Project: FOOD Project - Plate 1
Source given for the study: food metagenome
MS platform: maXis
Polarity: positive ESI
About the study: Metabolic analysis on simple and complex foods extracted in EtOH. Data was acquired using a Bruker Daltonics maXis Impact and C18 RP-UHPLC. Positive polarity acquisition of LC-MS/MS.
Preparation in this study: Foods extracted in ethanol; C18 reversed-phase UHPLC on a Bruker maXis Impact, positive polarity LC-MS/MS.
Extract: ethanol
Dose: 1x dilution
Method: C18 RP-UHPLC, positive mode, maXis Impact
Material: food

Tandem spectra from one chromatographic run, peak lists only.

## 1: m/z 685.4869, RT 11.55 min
peak_mz: 99.0831, 117.0926, 197.1175, 351.2292, 371.2435, 380.2428, 389.2482, 409.2630, 438.2901, 438.8035, 447.2975, 468.3181, 496.8378, 525.8613, 563.3714, 564.3810, 622.4179, 679.4612
int: 7283, 5862, 7713, 4937, 8704, 6046, 7157, 8824, 8950, 6601, 6046, 5246, 5183, 5306, 4937, 6790, 5369, 9999

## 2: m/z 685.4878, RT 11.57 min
peak_mz: 117.0904, 157.1054, 175.1358, 186.1239, 233.1747, 331.2144, 371.2397, 380.2450, 389.2491, 409.2658, 438.2848, 438.7913, 447.2902, 467.3078, 496.3360, 505.3336, 506.3390, 525.3450, 563.3788, 564.3726, 603.4055, 621.4252, 679.4558, 681.4774
int: 6948, 3440, 3120, 3510, 3156, 4113, 3403, 3510, 5781, 9999, 7304, 3759, 9784, 7162, 9252, 5532, 4433, 4433, 4433, 2695, 2695, 4043, 5746, 2729

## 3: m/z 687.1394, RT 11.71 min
peak_mz: 117.0928, 175.1321, 186.1246, 313.1974, 351.2289, 371.2399, 380.2475, 389.2496, 409.2673, 409.7721, 438.2912, 438.7935, 447.2954, 448.2963, 467.3121, 496.3318, 496.8358, 505.3335, 506.3415, 525.3505, 525.8652, 554.3825, 563.3809, 621.4150, 679.4694, 680.4677, 685.4494, 687.1412
int: 359, 236, 218, 262, 160, 146, 297, 428, 297, 166, 311, 200, 341, 151, 607, 363, 167, 330, 272, 181, 159, 149, 259, 242, 381, 187, 158, 9999

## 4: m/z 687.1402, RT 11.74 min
peak_mz: 117.0921, 157.1032, 157.1227, 186.1247, 313.2063, 351.2268, 380.2448, 380.7458, 389.2540, 409.2651, 409.7715, 438.2862, 447.2966, 448.2952, 467.3058, 467.8132, 496.3330, 496.8385, 505.3359, 525.3505, 525.8552, 554.3652, 554.8788, 563.3749, 621.4188, 679.4667, 680.4602, 687.1404
int: 175, 149, 152, 137, 159, 290, 305, 164, 338, 387, 260, 435, 314, 236, 345, 152, 476, 216, 311, 187, 268, 190, 193, 223, 380, 477, 237, 9999

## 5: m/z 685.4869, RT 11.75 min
peak_mz: 99.0827, 117.0911, 157.1050, 175.1336, 186.1242, 233.1757, 351.7275, 380.2501, 389.2513, 409.2700, 409.7652, 410.2741, 429.2799, 438.2832, 438.7878, 447.2959, 467.3135, 467.8142, 496.3271, 505.3340, 506.3430, 525.3419, 525.8519, 563.3754, 621.4186, 641.4405, 679.4641, 680.4652
int: 2732, 3569, 4404, 3105, 3569, 2512, 2929, 4272, 6474, 4780, 2951, 3083, 3347, 5351, 4824, 7114, 5244, 3942, 5288, 7685, 3149, 2622, 3017, 6718, 9999, 3039, 7465, 3061

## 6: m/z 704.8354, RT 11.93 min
peak_mz: 175.1311, 331.2112, 389.2550, 409.2685, 438.2924, 447.2982, 467.3123, 496.8253, 525.3549, 621.4241, 679.4594
int: 6332, 4721, 4907, 9999, 5712, 6581, 5654, 4782, 8510, 9750, 8075

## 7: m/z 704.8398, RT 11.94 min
peak_mz: 157.1058, 175.1372, 186.1275, 247.8280, 380.2544, 389.2480, 409.2752, 438.2873, 447.2895, 467.3088, 505.3314, 554.8673, 563.3718, 621.4178, 679.4565, 680.4626
int: 5034, 5395, 3410, 2517, 3078, 5395, 2683, 9999, 4965, 2846, 5165, 2881, 4106, 4536, 3542, 2780

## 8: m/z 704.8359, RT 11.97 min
peak_mz: 81.0313, 99.0825, 233.1749, 342.2293, 380.2473, 389.2570, 409.2702, 409.7690, 438.2906, 438.7895, 445.2799, 447.2988, 467.3098, 496.3327, 505.3312, 506.3330, 525.3542, 525.8529, 554.3766, 554.8779, 563.3870, 621.4188, 679.4716, 680.4662
int: 2981, 5561, 2944, 3017, 5746, 7309, 5493, 5200, 6215, 3308, 2944, 4436, 9999, 5346, 4509, 2763, 8437, 5126, 4946, 3091, 5380, 3164, 7890, 4072

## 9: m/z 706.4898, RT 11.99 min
peak_mz: 99.0799, 117.0911, 157.1196, 175.1324, 273.1807, 313.1962, 351.2230, 380.2447, 389.2520, 409.2695, 409.7675, 438.2908, 438.7899, 447.2895, 467.3085, 467.8078, 496.3309, 496.8338, 505.3344, 525.3576, 554.3691, 554.8690, 563.3791, 583.3903, 621.4200, 679.4598, 680.4586, 706.4871
int: 166, 293, 168, 268, 168, 194, 211, 289, 432, 670, 261, 479, 395, 583, 393, 217, 370, 334, 390, 491, 194, 245, 235, 188, 348, 449, 188, 9999

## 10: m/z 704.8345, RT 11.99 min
peak_mz: 117.0910, 157.1230, 186.1250, 233.1770, 331.2034, 380.2491, 380.7511, 389.2513, 400.2639, 409.2693, 409.7678, 438.2907, 438.7935, 447.2927, 448.3018, 467.3107, 467.8106, 496.3343, 496.8340, 505.3258, 525.3507, 554.3730, 561.3591, 563.3755, 583.3926, 621.4146, 679.4614, 680.4619
int: 5029, 3291, 2961, 2153, 1802, 4555, 1904, 6230, 1925, 9999, 2961, 5922, 4680, 5693, 1904, 6025, 4492, 6645, 3208, 5239, 7616, 2257, 1946, 4514, 2153, 7514, 5610, 3022

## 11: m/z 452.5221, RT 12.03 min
peak_mz: 187.0377, 452.5196
int: 1103, 9999

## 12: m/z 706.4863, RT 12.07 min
peak_mz: 117.0910, 157.1209, 186.1240, 331.2126, 351.2266, 365.1075, 380.2468, 389.2516, 409.2658, 409.7662, 438.2890, 438.7934, 447.2915, 448.3007, 467.3112, 467.8082, 496.3327, 496.8351, 505.3350, 525.3502, 525.8582, 554.3726, 563.3773, 583.3907, 621.4175, 679.4615, 680.4654, 706.4867
int: 410, 185, 212, 154, 266, 191, 237, 423, 532, 220, 633, 275, 446, 174, 493, 337, 408, 241, 428, 306, 205, 200, 453, 162, 532, 311, 159, 9999

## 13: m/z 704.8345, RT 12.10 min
peak_mz: 117.0914, 175.1336, 186.1255, 233.1748, 313.1998, 351.2258, 365.1053, 380.2430, 380.7498, 389.2501, 409.2647, 409.7686, 438.2902, 438.7895, 447.2935, 467.3102, 467.8118, 496.3383, 496.8279, 497.3324, 505.3345, 525.3525, 525.8588, 554.3727, 563.3799, 583.3961, 621.4246, 679.4610
int: 4104, 4062, 2893, 3596, 3044, 3884, 9999, 6088, 3071, 6640, 9340, 3237, 9735, 3733, 6899, 6171, 7162, 7260, 3291, 3816, 7563, 5273, 5039, 4008, 6498, 3222, 9311, 9076

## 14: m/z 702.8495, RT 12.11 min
peak_mz: 99.0815, 117.0922, 175.1337, 186.1248, 233.1765, 313.2021, 365.1090, 380.2467, 389.2516, 409.2658, 409.7713, 438.2894, 438.7858, 447.2941, 448.2967, 467.3111, 467.8138, 496.3293, 496.8315, 505.3363, 525.3501, 525.8500, 554.3703, 563.3752, 583.3933, 621.4212, 679.4645, 680.4648
int: 3425, 4531, 5317, 5927, 3647, 3784, 4475, 5165, 6410, 7211, 5927, 7953, 3701, 9818, 3383, 8344, 5444, 6337, 4172, 9999, 7221, 3066, 3742, 5995, 3894, 5927, 7763, 4116

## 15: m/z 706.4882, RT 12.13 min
peak_mz: 99.0813, 117.0929, 158.9669, 186.1243, 226.9517, 365.1073, 366.1092, 380.2479, 380.7525, 387.0897, 389.2485, 409.2691, 409.7708, 438.2874, 447.2950, 467.3098, 467.8215, 496.3310, 496.8315, 505.3331, 506.3375, 525.3535, 525.8532, 554.3724, 563.3774, 621.4147, 679.4680, 706.4869
int: 183, 179, 199, 210, 297, 2358, 186, 316, 147, 165, 392, 218, 187, 396, 552, 377, 183, 412, 159, 352, 158, 236, 215, 210, 262, 260, 496, 9999

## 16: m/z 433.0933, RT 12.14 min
peak_mz: 90.9777, 158.9652, 185.0419, 203.0537, 267.0440, 365.1061, 366.1095
int: 580, 862, 1971, 4533, 612, 9999, 1716

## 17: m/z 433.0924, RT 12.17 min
peak_mz: 90.9765, 158.9644, 185.0429, 203.0518, 226.9517, 267.0435, 365.1035, 366.1073
int: 7328, 9999, 686, 1662, 6142, 481, 5200, 765
